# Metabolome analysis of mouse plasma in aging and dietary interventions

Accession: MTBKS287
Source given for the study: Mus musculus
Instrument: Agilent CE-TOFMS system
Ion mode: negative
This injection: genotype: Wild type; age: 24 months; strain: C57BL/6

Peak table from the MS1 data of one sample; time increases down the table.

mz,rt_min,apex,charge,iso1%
682.030,14.98,1.5e3,-,-
120.383,15.00,4.4e3,-,-
118.299,15.00,2.1e3,-,-
61.714,15.00,1.5e3,-,-
121.874,15.00,1.4e3,-,-
92.313,15.02,3.3e3,-,-
116.037,15.02,1.4e3,-,-
122.118,15.02,1.4e3,-,-
58.865,15.03,4.1e3,-,-
61.089,15.03,3.1e3,-,-
94.988,15.03,1.9e3,-,-
60.509,15.05,3.9e3,-,-
58.967,15.06,4.3e3,-,-
123.993,15.06,1.7e3,-,-
152.059,15.06,1.7e3,-,-
116.033,15.06,1.6e3,-,-
60.826,15.07,2.7e3,-,-
77.996,15.08,4.3e3,-,-
118.634,15.08,1.6e3,-,-
60.166,15.09,7.1e3,-,-
60.184,15.09,6.5e3,-,-
92.716,15.09,1.3e3,-,-
60.428,15.10,4.4e3,-,-
60.292,15.11,5.3e3,-,-
118.666,15.11,1.6e3,-,-
92.470,15.12,2.1e3,-,-
121.726,15.12,1.5e3,-,-
77.999,15.13,3.6e3,-,-
92.313,15.13,3.2e3,-,-
207.085,15.13,2.7e3,-,-
144.995,15.13,2.6e3,-,-
118.009,15.13,1.8e3,-,-
118.723,15.13,1.6e3,-,-
61.545,15.13,1.6e3,-,-
128.036,15.15,5.3e3,-,-
62.024,15.15,2.2e3,-,-
89.023,15.15,1.8e3,-,-
73.030,15.15,1.6e3,-,-
61.194,15.16,2.3e3,-,-
119.974,15.17,6.4e3,-,-
60.400,15.17,4.5e3,-,-
122.036,15.17,2.5e3,-,-
61.253,15.17,2.2e3,-,-
61.646,15.17,1.6e3,-,-
58.820,15.18,4.2e3,-,-
118.450,15.18,1.9e3,-,-
131.036,15.18,1.9e3,-,-
61.094,15.19,3.0e3,-,-
61.865,15.19,1.3e3,-,-
118.022,15.20,1.8e3,-,-
118.539,15.20,1.7e3,-,-
150.043,15.20,1.4e3,-,-
60.917,15.21,2.6e3,-,-
96.973,15.21,1.7e3,-,-
122.125,15.21,1.3e3,-,-
118.400,15.22,1.9e3,-,-
124.035,15.23,2.1e3,-,-
92.190,15.25,4.7e3,-,-
60.455,15.25,4.1e3,-,-
212.001,15.25,3.0e3,-,-
61.217,15.25,2.3e3,-,-
122.099,15.25,1.3e3,-,-
58.708,15.26,3.9e3,-,-
121.463,15.26,1.8e3,-,-
121.631,15.27,1.7e3,-,-
61.719,15.27,1.5e3,-,-
58.740,15.28,4.3e3,-,-
118.482,15.28,1.8e3,-,-
92.307,15.30,3.4e3,-,-
121.181,15.30,2.5e3,-,-
77.022,15.31,2.0e3,-,-
106.021,15.31,1.8e3,-,-
344.977,15.31,1.6e3,-,-
120.172,15.32,7.1e3,-,-
60.166,15.32,6.7e3,-,-
120.210,15.32,6.0e3,-,-
106.025,15.32,1.8e3,-,-
118.983,15.32,1.7e3,-,-
72.995,15.32,1.6e3,-,-
120.900,15.33,2.6e3,-,-
64.992,15.33,1.3e3,-,-
120.842,15.35,2.7e3,-,-
121.457,15.37,2.0e3,-,-
682.024,15.37,1.3e3,1,54
60.600,15.39,3.5e3,-,-
92.402,15.39,2.5e3,-,-
118.933,15.39,1.8e3,-,-
121.688,15.39,1.6e3,-,-
120.676,15.40,3.1e3,-,-
118.653,15.40,1.7e3,-,-
60.563,15.41,3.8e3,-,-
120.951,15.41,2.4e3,-,-
121.803,15.41,1.4e3,-,-
121.893,15.42,1.4e3,-,-
120.427,15.43,4.2e3,-,-
121.848,15.45,1.4e3,-,-
120.523,15.46,3.8e3,-,-
60.645,15.46,3.3e3,-,-
60.849,15.46,2.7e3,-,-
60.872,15.46,2.7e3,-,-
121.720,15.46,1.5e3,-,-
61.883,15.47,1.4e3,-,-
62.089,15.47,1.3e3,-,-
121.649,15.48,1.6e3,-,-
61.522,15.48,1.6e3,-,-
150.048,15.48,1.5e3,-,-
59.954,15.49,7.2e3,-,-
60.740,15.50,3.0e3,-,-
61.413,15.50,1.7e3,-,-
77.022,15.50,1.6e3,-,-
60.509,15.51,3.9e3,-,-
118.958,15.51,1.6e3,-,-
118.894,15.51,1.5e3,-,-
61.363,15.52,2.0e3,-,-
60.382,15.53,4.4e3,-,-
118.349,15.55,1.9e3,-,-
194.983,15.56,3.1e3,-,-
121.855,15.56,1.3e3,-,-
60.184,15.58,6.6e3,-,-
118.122,15.58,1.9e3,-,-
61.646,15.58,1.6e3,-,-
121.752,15.58,1.4e3,-,-
120.172,15.59,7.2e3,-,-
60.166,15.59,6.7e3,-,-
61.399,15.59,1.8e3,-,-
61.860,15.59,1.4e3,-,-
124.035,15.60,2.1e3,-,-
144.990,15.61,2.5e3,-,-
58.941,15.62,4.7e3,-,-
60.563,15.62,3.6e3,-,-
58.802,15.64,4.2e3,-,-
118.184,15.64,2.1e3,-,-
121.534,15.64,1.7e3,-,-
61.920,15.64,1.3e3,-,-
61.737,15.65,1.4e3,-,-
60.672,15.66,3.4e3,-,-
194.988,15.66,3.1e3,-,-
92.279,15.67,3.5e3,-,-
118.539,15.67,1.7e3,-,-
72.996,15.67,1.5e3,-,-
121.777,15.67,1.5e3,-,-
106.024,15.68,1.9e3,-,-
92.670,15.68,1.6e3,-,-
61.089,15.69,2.9e3,-,-
144.995,15.69,2.4e3,-,-
117.055,15.69,2.0e3,-,-
682.031,15.69,1.4e3,-,-
60.292,15.70,5.5e3,-,-
77.999,15.70,4.0e3,-,-
121.226,15.70,2.2e3,-,-
118.970,15.70,1.6e3,-,-
121.585,15.70,1.6e3,-,-
120.472,15.71,3.9e3,-,-
61.436,15.71,1.8e3,-,-
61.094,15.72,2.9e3,-,-
121.457,15.72,1.9e3,-,-
121.829,15.72,1.3e3,-,-
122.036,15.74,2.6e3,-,-
92.391,15.74,2.5e3,-,-
121.329,15.75,2.0e3,-,-
65.998,15.75,1.4e3,-,-
92.223,15.76,4.3e3,-,-
58.695,15.76,4.0e3,-,-
77.022,15.76,1.6e3,-,-
61.591,15.76,1.6e3,-,-
60.400,15.77,4.6e3,-,-
121.175,15.77,2.6e3,-,-
66.001,15.77,1.3e3,-,-
60.184,15.78,6.7e3,-,-
58.971,15.78,4.4e3,-,-
120.702,15.78,2.9e3,-,-
89.027,15.78,1.6e3,-,-
121.919,15.78,1.3e3,-,-
94.018,15.79,4.5e3,-,-
92.313,15.79,3.3e3,-,-
60.391,15.80,4.6e3,-,-
120.791,15.80,2.9e3,-,-
123.989,15.80,1.6e3,-,-
120.728,15.81,3.0e3,-,-
118.349,15.81,1.9e3,-,-
118.868,15.84,1.7e3,-,-
62.085,15.84,1.3e3,-,-
60.600,15.85,3.5e3,-,-
61.481,15.85,1.8e3,-,-
61.810,15.85,1.4e3,-,-
94.015,15.86,4.4e3,-,-
60.790,15.86,2.8e3,-,-
137.047,15.86,2.1e3,-,-
118.438,15.86,1.8e3,-,-
61.563,15.86,1.7e3,-,-
62.066,15.86,1.5e3,-,-
72.992,15.86,1.4e3,-,-
89.024,15.87,1.5e3,-,-
344.976,15.87,1.5e3,-,-
61.801,15.87,1.4e3,-,-
60.206,15.88,6.1e3,-,-
92.291,15.88,3.4e3,-,-
121.181,15.88,2.5e3,-,-
118.729,15.88,1.7e3,-,-
58.941,15.89,4.4e3,-,-
